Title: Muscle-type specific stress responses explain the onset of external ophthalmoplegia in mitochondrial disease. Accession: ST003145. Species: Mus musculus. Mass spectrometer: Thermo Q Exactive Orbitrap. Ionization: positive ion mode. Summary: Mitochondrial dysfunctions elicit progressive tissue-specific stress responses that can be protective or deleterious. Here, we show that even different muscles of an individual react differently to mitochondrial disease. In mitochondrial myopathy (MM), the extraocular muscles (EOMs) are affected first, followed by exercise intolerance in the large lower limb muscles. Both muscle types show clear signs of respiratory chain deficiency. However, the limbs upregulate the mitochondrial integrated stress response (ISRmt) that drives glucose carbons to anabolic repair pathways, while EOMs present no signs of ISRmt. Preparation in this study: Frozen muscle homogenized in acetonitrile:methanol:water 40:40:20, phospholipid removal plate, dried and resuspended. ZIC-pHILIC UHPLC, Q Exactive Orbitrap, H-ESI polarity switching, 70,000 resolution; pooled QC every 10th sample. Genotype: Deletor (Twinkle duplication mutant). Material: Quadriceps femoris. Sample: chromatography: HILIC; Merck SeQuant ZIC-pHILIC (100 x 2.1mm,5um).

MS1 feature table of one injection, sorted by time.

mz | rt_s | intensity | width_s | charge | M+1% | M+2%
314.232 | 122 | 4.9e5 | 8 | - | - | -
247.154 | 122 | 4.9e5 | 16 | - | - | -
271.154 | 122 | 4.8e5 | 14 | - | - | -
239.201 | 122 | 4.7e5 | 15 | - | - | -
328.212 | 122 | 4.6e5 | 14 | - | - | -
296.207 | 122 | 4.4e5 | 9 | - | - | -
384.296 | 122 | 4.3e5 | 16 | - | - | -
305.174 | 122 | 4.2e5 | 15 | - | - | -
278.248 | 122 | 4.0e5 | 15 | - | - | -
388.233 | 122 | 3.9e5 | 15 | - | - | -
485.309 | 122 | 3.7e5 | 8 | - | - | -
317.174 | 122 | 3.5e5 | 10 | - | - | -
312.253 | 122 | 3.0e5 | 12 | - | - | -
358.222 | 122 | 2.7e5 | 5 | - | - | -
272.259 | 123 | 2.3e6 | 22 | 1 | 17 | -
249.149 | 123 | 2.1e6 | 14 | 1 | 22 | -
231.123 | 123 | 1.5e6 | 14 | - | - | -
308.222 | 123 | 1.3e6 | 13 | - | - | -
199.097 | 123 | 1.2e6 | 29 | - | - | -
105.070 | 123 | 1.1e6 | 14 | - | - | -
241.180 | 123 | 1.0e6 | 14 | - | - | -
306.206 | 123 | 8.8e5 | 16 | - | - | -
283.190 | 123 | 7.9e5 | 17 | - | - | -
304.212 | 123 | 7.8e5 | 13 | - | - | -
418.280 | 123 | 7.5e5 | 21 | - | - | -
265.196 | 123 | 7.0e5 | 21 | - | - | -
555.365 | 123 | 6.9e5 | 16 | - | - | -
300.217 | 123 | 6.8e5 | 19 | - | - | -
284.186 | 123 | 5.9e5 | 16 | - | - | -
203.143 | 123 | 4.4e5 | 26 | - | - | -
289.238 | 123 | 4.2e5 | 9 | - | - | -
335.184 | 123 | 4.2e5 | 19 | - | - | -
135.117 | 123 | 4.1e5 | 17 | - | - | -
237.185 | 123 | 4.1e5 | 24 | - | - | -
446.239 | 123 | 4.0e5 | 8 | - | - | -
321.167 | 123 | 3.7e5 | 17 | - | - | -
273.206 | 123 | 3.7e5 | 10 | - | - | -
390.249 | 123 | 3.6e5 | 10 | - | - | -
365.230 | 123 | 3.4e5 | 16 | - | - | -
362.217 | 123 | 3.3e5 | 10 | - | - | -
310.201 | 123 | 3.0e5 | 9 | - | - | -
267.123 | 125 | 2.5e6 | 16 | - | - | -
318.191 | 125 | 2.3e6 | 13 | - | - | -
322.237 | 125 | 2.2e6 | 17 | 1 | 26 | -
348.202 | 125 | 1.8e6 | 12 | - | - | -
309.227 | 125 | 1.7e6 | 14 | - | - | -
213.149 | 125 | 1.6e6 | 13 | - | - | -
248.149 | 125 | 1.3e6 | 15 | - | - | -
227.164 | 125 | 1.2e6 | 19 | - | - | -
265.143 | 125 | 9.9e5 | 12 | - | - | -
262.165 | 125 | 9.2e5 | 16 | - | - | -
191.143 | 125 | 9.1e5 | 23 | - | - | -
272.186 | 125 | 8.5e5 | 13 | - | - | -
121.065 | 125 | 8.3e5 | 20 | - | - | -
334.186 | 125 | 7.4e5 | 17 | - | - | -
526.293 | 125 | 7.4e5 | 17 | - | - | -
286.201 | 125 | 6.5e5 | 16 | - | - | -
306.192 | 125 | 6.4e5 | 15 | - | - | -
191.107 | 125 | 6.2e5 | 19 | - | - | -
185.081 | 125 | 6.1e5 | 20 | - | - | -
608.386 | 125 | 6.1e5 | 16 | - | - | -
253.143 | 125 | 6.0e5 | 22 | - | - | -
256.154 | 125 | 5.5e5 | 19 | - | - | -
226.217 | 125 | 5.2e5 | 15 | - | - | -
272.222 | 125 | 5.1e5 | 24 | - | - | -
217.144 | 125 | 5.1e5 | 14 | - | - | -
123.081 | 125 | 4.9e5 | 14 | - | - | -
338.232 | 125 | 4.8e5 | 10 | - | - | -
431.144 | 125 | 4.7e5 | 12 | - | - | -
294.192 | 125 | 4.7e5 | 8 | - | - | -
294.206 | 125 | 4.2e5 | 8 | - | - | -
323.185 | 125 | 3.9e5 | 13 | - | - | -
311.185 | 125 | 3.9e5 | 13 | - | - | -
179.143 | 125 | 3.9e5 | 22 | - | - | -
263.164 | 125 | 3.9e5 | 12 | - | - | -
289.141 | 125 | 3.9e5 | 12 | - | - | -
257.138 | 125 | 3.8e5 | 13 | - | - | -
282.205 | 125 | 3.7e5 | 13 | - | - | -
287.164 | 125 | 3.7e5 | 16 | - | - | -
264.196 | 125 | 3.7e5 | 10 | - | - | -
175.148 | 125 | 3.5e5 | 12 | - | - | -
324.216 | 125 | 3.4e5 | 14 | - | - | -
276.217 | 125 | 3.2e5 | 7 | - | - | -
294.170 | 125 | 3.0e5 | 12 | - | - | -
230.212 | 126 | 2.6e6 | 15 | 1 | 15 | -
278.186 | 126 | 2.5e6 | 26 | - | - | -
250.180 | 126 | 2.0e6 | 15 | - | - | -
225.149 | 126 | 1.9e6 | 13 | - | - | -
273.110 | 126 | 1.8e6 | 9 | - | - | -
199.133 | 126 | 1.8e6 | 13 | - | - | -
360.238 | 126 | 1.8e6 | 19 | - | - | -
252.160 | 126 | 1.7e6 | 15 | - | - | -
236.165 | 126 | 1.7e6 | 13 | - | - | -
177.128 | 126 | 1.6e6 | 17 | - | - | -
233.138 | 126 | 1.3e6 | 10 | - | - | -
249.112 | 126 | 1.3e6 | 15 | - | - | -
239.128 | 126 | 1.2e6 | 19 | - | - | -
137.060 | 126 | 1.2e6 | 12 | - | - | -
181.122 | 126 | 1.1e6 | 16 | - | - | -
266.139 | 126 | 1.1e6 | 20 | - | - | -
323.147 | 126 | 1.0e6 | 13 | - | - | -
304.176 | 126 | 9.9e5 | 15 | - | - | -
326.254 | 126 | 9.5e5 | 14 | - | - | -
237.149 | 126 | 9.2e5 | 14 | - | - | -
195.138 | 126 | 9.0e5 | 15 | - | - | -
353.157 | 126 | 9.0e5 | 10 | - | - | -
258.170 | 126 | 8.3e5 | 13 | - | - | -
209.154 | 126 | 8.1e5 | 20 | - | - | -
197.154 | 126 | 7.7e5 | 14 | - | - | -
211.169 | 126 | 7.6e5 | 17 | - | - | -
318.228 | 126 | 6.9e5 | 17 | - | - | -
151.076 | 126 | 6.7e5 | 15 | - | - | -
255.196 | 126 | 6.5e5 | 14 | - | - | -
309.131 | 126 | 6.4e5 | 9 | - | - | -
245.139 | 126 | 6.1e5 | 14 | - | - | -
258.207 | 126 | 5.9e5 | 16 | - | - | -
291.157 | 126 | 5.6e5 | 17 | - | - | -
269.137 | 126 | 5.4e5 | 19 | - | - | -
269.175 | 126 | 5.4e5 | 15 | - | - | -
163.105 | 126 | 4.9e5 | 13 | - | - | -
264.160 | 126 | 4.9e5 | 13 | - | - | -
295.152 | 126 | 4.8e5 | 22 | - | - | -
296.186 | 126 | 4.8e5 | 13 | - | - | -
362.181 | 126 | 4.7e5 | 9 | - | - | -
331.175 | 126 | 4.7e5 | 13 | - | - | -
299.147 | 126 | 4.5e5 | 10 | - | - | -
244.155 | 126 | 4.5e5 | 27 | - | - | -
189.128 | 126 | 4.4e5 | 24 | - | - | -
622.364 | 126 | 4.3e5 | 10 | - | - | -
246.134 | 126 | 4.2e5 | 8 | - | - | -
336.217 | 126 | 3.9e5 | 10 | - | - | -
283.153 | 126 | 3.9e5 | 19 | - | - | -
171.065 | 126 | 3.8e5 | 9 | - | - | -
652.411 | 126 | 3.7e5 | 17 | - | - | -
350.217 | 126 | 3.7e5 | 12 | - | - | -
487.262 | 126 | 3.6e5 | 20 | - | - | -
259.191 | 126 | 3.5e5 | 12 | - | - | -
192.115 | 126 | 3.5e5 | 7 | - | - | -
242.212 | 126 | 3.4e5 | 10 | - | - | -
390.212 | 126 | 3.4e5 | 9 | - | - | -
223.095 | 126 | 3.3e5 | 6 | - | - | -
278.212 | 126 | 3.2e5 | 13 | - | - | -
256.263 | 126 | 2.9e5 | 16 | - | - | -
277.165 | 126 | 2.9e5 | 7 | - | - | -
221.117 | 127 | 1.1e6 | 14 | - | - | -
366.213 | 127 | 1.1e6 | 14 | - | - | -
229.107 | 127 | 9.2e5 | 12 | - | - | -
201.149 | 127 | 8.4e5 | 13 | - | - | -
332.171 | 127 | 8.2e5 | 12 | - | - | -
213.112 | 127 | 7.0e5 | 26 | - | - | -
267.159 | 127 | 6.5e5 | 19 | - | - | -
306.155 | 127 | 5.6e5 | 10 | - | - | -
223.169 | 127 | 5.3e5 | 17 | - | - | -
204.106 | 127 | 5.3e5 | 8 | - | - | -
255.121 | 127 | 5.3e5 | 20 | - | - | -
288.181 | 127 | 5.3e5 | 17 | - | - | -
247.133 | 127 | 5.2e5 | 16 | - | - | -
280.191 | 127 | 4.7e5 | 15 | - | - | -
423.274 | 127 | 4.6e5 | 20 | - | - | -
256.191 | 127 | 4.0e5 | 13 | - | - | -
403.280 | 127 | 3.8e5 | 29 | - | - | -
231.159 | 127 | 3.4e5 | 12 | - | - | -
234.170 | 127 | 3.4e5 | 9 | - | - | -
147.081 | 127 | 2.9e5 | 23 | - | - | -
339.142 | 127 | 2.7e5 | 7 | - | - | -
270.206 | 127 | 2.7e5 | 9 | - | - | -
219.138 | 128 | 1.7e6 | 17 | 1 | 18 | -
200.201 | 128 | 1.4e6 | 14 | - | - | -
278.152 | 128 | 1.2e6 | 14 | - | - | -
209.117 | 128 | 8.8e5 | 16 | - | - | -
234.149 | 128 | 7.6e5 | 20 | - | - | -
232.118 | 128 | 5.8e5 | 13 | - | - | -
230.139 | 128 | 5.4e5 | 14 | - | - | -
260.149 | 128 | 4.8e5 | 24 | - | - | -
231.138 | 128 | 4.8e5 | 16 | - | - | -
288.196 | 128 | 4.4e5 | 13 | - | - | -
161.096 | 128 | 4.2e5 | 17 | - | - | -
268.212 | 128 | 3.9e5 | 13 | - | - | -
215.092 | 128 | 3.8e5 | 14 | - | - | -
278.175 | 128 | 3.2e5 | 8 | - | - | -
187.097 | 129 | 2.2e6 | 12 | - | - | -
185.117 | 129 | 1.7e6 | 15 | - | - | -
229.144 | 129 | 1.5e6 | 13 | - | - | -
520.333 | 129 | 1.5e6 | 15 | 1 | 30 | -
211.133 | 129 | 1.3e6 | 14 | - | - | -
195.102 | 129 | 1.2e6 | 15 | - | - | -
227.128 | 129 | 1.1e6 | 19 | - | - | -
221.154 | 129 | 1.1e6 | 15 | - | - | -
564.359 | 129 | 1.0e6 | 14 | - | - | -
175.112 | 129 | 9.5e5 | 22 | - | - | -
149.060 | 129 | 9.5e5 | 17 | - | - | -
278.688 | 129 | 9.1e5 | 26 | - | - | -
371.168 | 129 | 8.5e5 | 13 | - | - | -
207.159 | 129 | 5.9e5 | 12 | - | - | -
287.149 | 129 | 4.2e5 | 17 | - | - | -
197.081 | 129 | 3.9e5 | 6 | - | - | -
224.186 | 129 | 3.7e5 | 7 | - | - | -
273.168 | 130 | 2.2e6 | 14 | - | - | -
217.122 | 130 | 2.0e6 | 15 | 1 | 15 | 26
232.133 | 130 | 1.8e6 | 16 | - | - | -
